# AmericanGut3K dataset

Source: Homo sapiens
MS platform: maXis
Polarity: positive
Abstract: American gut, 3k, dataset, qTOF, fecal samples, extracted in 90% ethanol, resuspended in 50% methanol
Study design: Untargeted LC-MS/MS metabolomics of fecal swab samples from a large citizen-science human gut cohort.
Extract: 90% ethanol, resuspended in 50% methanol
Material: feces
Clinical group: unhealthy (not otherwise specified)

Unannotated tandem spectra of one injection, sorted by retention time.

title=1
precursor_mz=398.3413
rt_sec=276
m/z|Int. (%)
396.322|1
398.341|100

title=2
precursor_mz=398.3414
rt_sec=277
m/z|Int. (%)
396.327|1
398.341|100

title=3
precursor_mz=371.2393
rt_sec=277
m/z|Int. (%)
95.048|7
97.064|8
123.116|8
134.902|9
145.048|6
145.099|8
149.197|8
156.072|6
178.113|6
185.023|7
193.118|6
198.034|8
198.048|9
221.197|7
237.143|7
240.102|6
271.113|6
274.166|8
279.234|6
325.125|6
334.140|9
339.666|9
348.168|9
351.135|7
351.227|10
353.265|8
369.184|13
371.240|100

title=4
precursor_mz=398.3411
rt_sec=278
m/z|Int. (%)
396.326|2
398.341|100

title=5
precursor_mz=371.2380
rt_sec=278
m/z|Int. (%)
81.068|8
89.057|16
107.083|13
127.076|10
128.938|9
145.102|9
147.109|9
149.135|8
155.063|10
177.119|8
192.103|9
199.146|9
207.138|8
241.181|11
244.165|11
245.938|11
265.184|8
267.214|9
278.975|13
310.180|9
311.211|12
317.205|9
325.250|9
329.989|10
355.184|8
358.378|10
369.179|22
371.243|100

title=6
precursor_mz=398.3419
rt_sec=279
m/z|Int. (%)
396.327|3
398.341|100

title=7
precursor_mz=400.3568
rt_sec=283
m/z|Int. (%)
398.342|33
400.357|100

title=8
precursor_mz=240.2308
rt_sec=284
m/z|Int. (%)
95.084|6
96.053|6
125.021|6
133.086|9
135.096|5
151.074|10
155.972|8
240.233|100

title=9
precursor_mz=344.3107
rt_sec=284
m/z|Int. (%)
240.231|100
241.234|18
242.237|3

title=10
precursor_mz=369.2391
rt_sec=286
m/z|Int. (%)
86.095|36
91.053|48
93.066|29
99.076|29
109.098|40
116.070|37
125.098|36
132.011|100
136.103|30
145.098|73
149.040|58
152.050|56
158.025|51
163.142|32
175.151|30
197.129|31
249.149|30
251.120|30
292.207|47
310.181|84
311.193|94
312.170|34
323.240|62
324.198|97
325.203|58
367.154|32
367.204|38
369.244|89

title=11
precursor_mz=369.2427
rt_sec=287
m/z|Int. (%)
83.085|40
132.011|86
135.078|34
136.065|37
139.076|38
139.112|36
147.118|35
172.039|48
186.059|34
189.155|35
192.026|71
207.122|40
209.128|35
213.160|36
221.128|52
227.095|41
241.161|77
243.092|66
277.221|43
306.688|37
310.185|63
315.190|35
323.239|42
324.197|42
351.235|52
366.032|50
367.213|70
369.248|100

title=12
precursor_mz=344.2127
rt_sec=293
m/z|Int. (%)
89.059|5
107.088|4
129.061|5
147.054|10
157.065|4
162.058|4
184.080|4
185.071|5
187.083|7
193.100|4
201.097|4
205.110|5
219.013|4
219.077|4
227.057|4
240.233|14
283.269|5
284.200|8
285.192|14
286.206|7
287.300|5
288.085|4
299.284|5
309.212|5
311.220|5
311.337|6
328.208|5
344.209|100

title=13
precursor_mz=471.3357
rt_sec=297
m/z|Int. (%)
89.059|2
133.086|4
171.137|100
172.139|11
453.307|17
454.308|5
471.332|6

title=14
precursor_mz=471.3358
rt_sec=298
m/z|Int. (%)
89.058|3
133.085|4
171.137|100
172.140|9
453.306|18
454.307|5
471.339|3

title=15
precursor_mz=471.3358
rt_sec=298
m/z|Int. (%)
89.059|5
133.084|5
171.137|100
172.141|11
177.109|3
453.306|17
454.310|6
469.296|3
471.334|4

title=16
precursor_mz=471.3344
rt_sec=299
m/z|Int. (%)
89.059|4
133.082|3
171.137|100
172.141|15
453.307|22
454.308|3
455.315|3
469.288|4
471.333|3

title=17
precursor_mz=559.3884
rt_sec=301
m/z|Int. (%)
89.058|7
133.085|5
171.137|100
172.139|8
177.112|3
541.359|26
542.362|10
559.389|14

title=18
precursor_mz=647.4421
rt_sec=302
m/z|Int. (%)
89.060|11
133.086|8
171.137|100
172.140|10
177.110|4
303.215|4
347.246|2
629.411|13
630.411|6
647.444|22

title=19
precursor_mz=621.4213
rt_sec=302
m/z|Int. (%)
227.926|15
243.940|12
245.935|17
246.921|10
247.934|7
267.939|9
269.936|10
274.931|9
287.945|11
289.944|11
290.927|12
291.941|9
311.946|11
329.955|7
331.951|13
349.965|10
351.958|11
373.965|11
393.969|18
413.978|14
455.986|15
475.998|16
477.989|22
540.005|40
541.011|9
558.014|19
619.357|8
621.422|100

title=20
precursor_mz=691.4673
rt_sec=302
m/z|Int. (%)
87.042|2
89.058|10
126.099|2
133.085|18
159.114|2
171.137|100
172.141|14
177.114|3
187.145|3
259.189|4
271.997|2
289.219|2
337.248|6
347.246|2
355.265|14
356.266|6
373.272|11
391.287|7
397.316|2
413.265|3
673.438|12
674.443|6
689.384|3
691.464|25

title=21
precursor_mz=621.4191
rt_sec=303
m/z|Int. (%)
204.972|8
225.930|8
229.919|8
245.936|20
246.919|11
247.933|12
267.938|13
269.935|13
274.932|13
287.946|12
289.942|16
290.927|12
309.949|9
329.957|9
331.954|21
349.964|13
351.959|8
391.967|7
393.971|16
413.976|14
415.972|10
455.988|15
475.994|14
477.990|20
540.004|53
541.009|8
558.015|26
621.421|100

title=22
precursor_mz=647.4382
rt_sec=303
m/z|Int. (%)
89.060|4
133.084|6
171.137|100
172.142|7
173.141|3
177.110|2
507.286|2
629.412|15
630.417|4
647.438|21

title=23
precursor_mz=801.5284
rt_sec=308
m/z|Int. (%)
373.273|3
391.285|6
392.289|2
408.307|3
411.250|100
412.253|31
413.265|41
414.268|10
799.511|6
801.526|5

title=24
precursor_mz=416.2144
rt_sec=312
m/z|Int. (%)
107.085|2
119.084|100
120.088|13
133.064|2
135.079|14
147.064|3
281.137|3
416.219|3

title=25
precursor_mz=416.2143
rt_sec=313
m/z|Int. (%)
107.085|2
119.084|100
120.089|11
129.055|3
133.065|4
135.079|17
136.082|3
416.220|3

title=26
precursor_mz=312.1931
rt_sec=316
m/z|Int. (%)
92.056|6
96.087|5
107.049|5
119.086|10
121.099|6
125.096|7
130.068|6
133.100|7
135.116|5
158.059|5
159.063|12
160.075|5
163.109|5
171.010|9
172.076|14
175.065|11
184.073|10
185.008|6
188.069|7
209.084|6
244.127|8
252.271|5
277.220|10
293.214|5
294.232|5
295.222|6
310.171|8
312.195|100

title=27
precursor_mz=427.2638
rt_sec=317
m/z|Int. (%)
85.100|3
113.093|3
124.015|4
137.090|2
155.007|4
155.082|2
161.128|3
181.096|4
214.239|5
216.065|6
229.181|4
253.195|2
254.246|15
285.243|100
286.243|29
295.107|2
311.125|4
313.258|3
365.212|4
380.650|3
393.282|3
407.220|3
408.254|8
409.249|6
413.020|4
425.183|3
425.375|3
427.265|7

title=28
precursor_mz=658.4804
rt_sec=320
m/z|Int. (%)
109.062|7
115.074|14
117.090|100
121.083|8
151.113|7
159.145|7
173.131|7
174.135|7
175.131|43
225.160|7
233.173|57
281.289|7
291.234|11
357.215|9
405.159|7
431.151|8
474.263|8
483.359|11
507.274|7
511.401|8
548.764|7
583.398|10
585.348|8
595.265|10
643.428|10
655.346|20
656.340|11
658.481|21

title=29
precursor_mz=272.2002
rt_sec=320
m/z|Int. (%)
107.080|1
159.067|10
160.071|1
172.074|6
173.082|1
174.090|1
184.074|3
185.082|2
186.085|1
197.106|1
198.094|1
212.208|1
215.031|1
224.241|1
254.246|8
255.245|1
256.264|1
270.184|8
272.199|100

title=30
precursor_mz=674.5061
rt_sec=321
m/z|Int. (%)
85.098|9
99.079|7
103.079|8
115.069|7
117.092|13
131.068|14
175.130|9
178.116|7
233.182|12
270.233|7
271.152|7
277.100|7
291.216|15
296.203|10
329.092|7
333.280|8
358.148|11
359.158|8
423.320|7
431.251|8
485.294|8
551.355|10
557.294|7
657.363|7
657.483|33
664.672|7
671.375|8
674.510|100

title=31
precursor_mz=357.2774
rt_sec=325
m/z|Int. (%)
81.070|10
107.087|15
109.097|9
135.114|20
143.090|24
149.093|9
171.120|10
174.137|11
177.131|9
187.144|9
191.144|9
194.108|9
202.169|10
207.174|9
215.175|28
229.192|13
237.136|19
258.125|9
275.196|16
282.163|9
303.237|13
314.183|18
332.199|17
337.247|20
338.237|11
339.261|23
355.252|18
357.278|100

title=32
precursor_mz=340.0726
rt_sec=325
m/z|Int. (%)
77.002|8
121.064|9
151.110|9
153.092|7
158.061|7
161.050|13
162.054|10
167.119|7
188.144|7
189.164|9
221.952|9
226.975|8
236.975|50
238.973|44
239.973|7
241.965|16
265.707|8
265.999|9
267.003|15
267.103|9
275.240|7
277.207|7
318.041|13
322.177|7
338.016|9
338.077|78
338.310|7
340.073|100

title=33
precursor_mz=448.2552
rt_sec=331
m/z|Int. (%)
79.054|37
95.091|33
132.010|61
181.031|37
186.062|51
219.127|37
249.197|57
273.949|36
311.250|100
364.118|40
365.145|63
366.151|43
367.112|44
383.096|38
383.171|51
389.237|38
401.164|43
402.159|41
402.241|61
403.255|35
419.145|40
419.181|90
421.125|38
426.142|42
434.272|44
442.194|55
444.145|64
446.363|35

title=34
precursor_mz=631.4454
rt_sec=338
m/z|Int. (%)
89.060|4
133.085|7
177.109|2
199.168|100
200.171|11
613.416|10
614.417|5
631.447|17

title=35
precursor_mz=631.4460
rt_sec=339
m/z|Int. (%)
89.060|5
133.086|7
177.110|4
199.168|100
200.172|18
613.415|14
614.418|6
631.446|17

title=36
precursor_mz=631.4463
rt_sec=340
m/z|Int. (%)
89.059|5
133.086|6
162.074|3
199.168|100
200.172|14
331.246|2
463.256|2
613.414|12
614.420|3
631.445|17

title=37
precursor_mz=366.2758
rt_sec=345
m/z|Int. (%)
140.999|8
142.026|21
144.088|7
149.092|5
184.095|10
186.125|6
205.122|7
215.994|5
217.052|12
221.154|7
233.845|10
237.224|6
242.145|10
257.182|5
291.144|6
305.179|5
315.177|9
327.195|19
337.089|9
345.206|19
347.121|4
350.272|8
366.275|100

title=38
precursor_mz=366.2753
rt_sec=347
m/z|Int. (%)
91.039|7
98.986|7
111.078|6
133.086|12
142.023|8
159.008|7
163.114|8
163.145|6
170.161|7
175.149|8
185.027|14
191.182|8
211.149|9
221.151|7
239.173|11
245.153|8
257.118|6
264.125|10
291.292|7
298.173|8
305.164|11
309.251|10
311.172|7
327.193|29
338.233|7
345.206|27
364.346|8
366.278|100

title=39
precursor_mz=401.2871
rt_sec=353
m/z|Int. (%)
80.948|1
109.100|1
116.090|1
155.087|1
296.294|10
297.296|2
308.753|1
377.001|1
392.165|1
399.283|1
399.355|1
401.286|100

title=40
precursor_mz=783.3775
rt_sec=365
m/z|Int. (%)
89.058|23
188.121|9
199.150|8
219.119|8
278.808|10
282.277|11
302.305|17
479.271|8
479.765|9
480.304|8
481.287|9
542.314|10
603.322|18
663.332|20
721.350|24
723.379|19
759.456|10
763.884|8
765.509|8
779.383|14
779.432|13
779.536|10
779.959|11
780.369|13
781.286|9
781.393|100
781.510|9
783.383|63

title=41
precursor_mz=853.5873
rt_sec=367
m/z|Int. (%)
89.059|5
117.091|3
133.082|4
145.100|2
146.093|2
158.100|2
167.079|2
177.112|3
296.113|2
302.306|3
433.231|2
496.318|2
525.268|2
575.840|2
584.602|2
713.410|2
736.375|2
793.438|3
795.419|2
795.843|2
846.053|3
849.637|5
850.230|2
850.589|2
851.492|4
851.552|2
851.653|2
853.591|100

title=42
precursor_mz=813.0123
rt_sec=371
m/z|Int. (%)
85.099|9
87.042|13
89.059|28
117.090|6
121.064|6
124.082|8
127.150|5
131.070|11
133.085|48
147.079|7
155.098|7
165.088|6
175.096|8
177.111|17
221.140|16
243.150|7
247.204|27
248.208|6
265.165|9
282.274|5
291.231|23
407.206|9
495.257|6
802.017|7
804.494|5
810.536|73
811.040|71
813.012|100

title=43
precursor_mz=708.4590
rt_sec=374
m/z|Int. (%)
80.054|2
85.100|2
87.042|3
89.059|9
102.065|2
121.063|2
127.147|2
131.068|2
133.084|15
134.089|2
155.098|2
165.091|2
177.112|9
199.125|5
221.135|5
243.151|4
247.205|4
265.166|3
291.231|6
335.259|2
353.214|2
507.275|5
705.424|52
705.500|2
705.926|42
706.427|20
706.926|8
708.459|100

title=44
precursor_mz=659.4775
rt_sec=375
m/z|Int. (%)
89.059|10
133.085|10
177.111|6
221.138|4
227.200|100
228.203|16
247.204|3
291.231|3
641.447|13
642.451|4
650.410|2
656.442|4
656.941|2
659.478|20

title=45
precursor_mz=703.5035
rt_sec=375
m/z|Int. (%)
87.042|3
89.059|13
133.085|14
177.112|7
221.137|3
227.199|100
228.203|18
229.204|2
247.204|3
291.230|2
685.472|9
686.477|4
691.960|2
700.470|6
700.971|5
701.472|2
703.504|21

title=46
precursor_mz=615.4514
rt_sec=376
m/z|Int. (%)
89.059|7
133.085|10
177.111|5
221.137|3
227.200|100
228.203|15
597.420|20
598.425|7
615.451|25

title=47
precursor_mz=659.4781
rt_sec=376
m/z|Int. (%)
89.059|8
133.085|9
177.111|4
221.138|2
227.200|100
228.203|16
229.206|2
641.448|10
642.450|4
656.446|2
659.477|17

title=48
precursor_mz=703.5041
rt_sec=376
m/z|Int. (%)
87.044|2
89.059|9
121.064|2
133.085|11
177.112|7
221.137|3
227.200|100
228.203|14
291.233|2
685.476|9
686.478|3
700.467|3
700.973|4
703.505|16

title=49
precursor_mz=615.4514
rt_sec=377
m/z|Int. (%)
89.058|7
133.084|9
177.111|5
221.138|3
227.200|100
228.203|14
597.421|21
598.425|6
615.452|23

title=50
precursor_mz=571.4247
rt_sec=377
m/z|Int. (%)
89.059|5
133.084|5
177.110|3
227.200|100
228.202|13
553.394|14
554.397|4
571.424|9

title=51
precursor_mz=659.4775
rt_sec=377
m/z|Int. (%)
89.059|8
133.085|11
177.110|5
227.200|100
228.203|16
641.449|10
642.447|4
659.477|18
